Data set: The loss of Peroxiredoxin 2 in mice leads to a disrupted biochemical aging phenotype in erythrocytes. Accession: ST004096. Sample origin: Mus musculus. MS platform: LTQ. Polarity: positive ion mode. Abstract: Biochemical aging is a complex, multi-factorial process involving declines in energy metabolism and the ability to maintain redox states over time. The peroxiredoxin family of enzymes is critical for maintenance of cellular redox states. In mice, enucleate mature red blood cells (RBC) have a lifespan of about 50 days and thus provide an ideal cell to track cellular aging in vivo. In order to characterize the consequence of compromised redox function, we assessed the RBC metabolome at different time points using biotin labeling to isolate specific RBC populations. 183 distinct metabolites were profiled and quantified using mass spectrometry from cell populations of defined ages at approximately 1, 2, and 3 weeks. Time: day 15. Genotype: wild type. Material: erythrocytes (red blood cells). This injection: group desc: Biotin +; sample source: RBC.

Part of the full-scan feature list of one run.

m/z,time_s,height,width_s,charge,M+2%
177.0,287,5.1e4,69,-,-
655.2,287,4.8e4,3,-,-
627.6,287,4.0e4,2,-,-
775.9,287,2.4e4,2,-,-
650.9,287,7.2e4,2,-,-
654.2,287,6.9e4,2,-,-
817.5,287,6.5e4,1,-,-
129.1,287,5.5e4,94,-,-
649.6,287,5.3e4,2,-,-
642.1,287,5.2e4,2,-,-
546.9,287,4.6e4,2,-,-
828.9,287,4.4e4,2,-,-
662.6,287,3.2e4,3,-,-
159.2,287,2.6e4,7,-,-
446.3,287,2.1e4,12,-,-
812.9,287,1.9e4,2,-,-
808.1,287,1.5e4,3,-,-
659.7,288,7.8e4,2,-,-
667.4,288,7.8e4,3,-,-
539.6,288,4.8e4,3,-,-
820.2,288,3.8e4,2,-,-
831.1,288,3.5e4,2,-,-
810.8,288,2.8e4,3,1,-
813.6,288,2.3e4,4,-,-
537.9,288,2.1e4,2,-,-
833.7,288,2.0e4,3,-,-
673.0,288,6.8e4,3,-,-
577.3,288,6.7e4,4,-,-
859.0,288,6.6e4,2,-,-
570.3,288,5.9e4,2,-,-
563.0,288,4.9e4,2,-,-
554.1,288,4.7e4,2,-,-
555.6,288,4.4e4,2,-,-
266.2,288,2.8e4,2,-,-
207.3,288,2.4e4,3,-,-
824.7,288,1.4e4,3,-,-
834.2,288,9.7e3,3,-,-
688.7,288,6.6e4,2,-,-
272.1,288,4.6e4,2,-,-
567.4,288,4.5e4,2,-,-
855.1,288,4.3e4,2,-,-
863.1,288,2.2e4,2,-,-
697.5,289,6.2e4,2,-,-
585.3,289,5.1e4,3,-,-
857.4,289,3.8e4,2,-,-
876.7,289,3.6e4,2,1,-
893.8,289,3.0e4,5,-,-
597.1,289,6.0e4,3,-,-
873.0,289,4.9e4,2,-,-
885.1,289,4.3e4,1,-,-
723.6,289,4.2e4,2,-,-
450.2,289,1.8e4,2,-,-
353.2,289,1.6e4,3,-,-
238.1,289,1.5e4,3,-,-
909.8,289,4.8e4,2,-,-
921.8,289,3.5e4,3,-,-
520.4,289,2.4e4,3,-,-
897.7,289,1.9e4,2,-,-
326.4,289,1.3e4,6,-,-
717.1,290,7.8e4,1,-,-
751.3,290,7.2e4,2,-,-
941.4,290,4.0e4,3,-,-
525.6,290,3.3e4,3,-,-
540.1,290,3.1e4,3,-,-
513.0,290,2.3e4,2,-,-
810.2,290,2.3e4,4,-,-
447.4,290,2.2e4,4,-,-
408.6,290,1.7e4,5,-,-
320.2,290,1.4e4,2,-,-
141.3,290,1.4e4,2,-,-
523.1,290,1.3e4,7,-,-
361.2,290,1.3e4,2,-,-
467.2,290,1.3e4,3,-,-
415.8,290,1.1e4,2,-,-
747.2,290,7.7e4,1,-,-
937.3,290,7.4e4,2,-,-
948.7,290,6.8e4,3,-,-
757.6,290,6.7e4,2,-,-
538.3,290,6.3e4,2,-,-
936.4,290,5.4e4,2,-,-
959.5,290,4.5e4,2,-,-
282.3,290,3.7e4,2,-,-
533.4,290,3.4e4,2,-,-
409.7,290,2.2e4,5,-,-
544.5,291,7.7e4,2,1,-
760.1,291,7.2e4,1,-,-
642.7,291,6.8e4,2,-,-
768.3,291,4.9e4,2,-,-
948.3,291,4.7e4,3,-,-
964.4,291,3.3e4,3,-,-
939.4,291,2.6e4,3,-,-
663.0,291,7.8e4,2,-,-
805.0,291,7.4e4,2,-,-
563.8,291,7.4e4,3,-,-
782.8,291,7.4e4,1,-,-
560.2,291,6.8e4,3,-,-
657.7,291,5.9e4,2,-,-
229.2,291,5.8e4,3,-,-
665.0,291,5.8e4,2,-,-
795.1,291,5.6e4,2,-,-
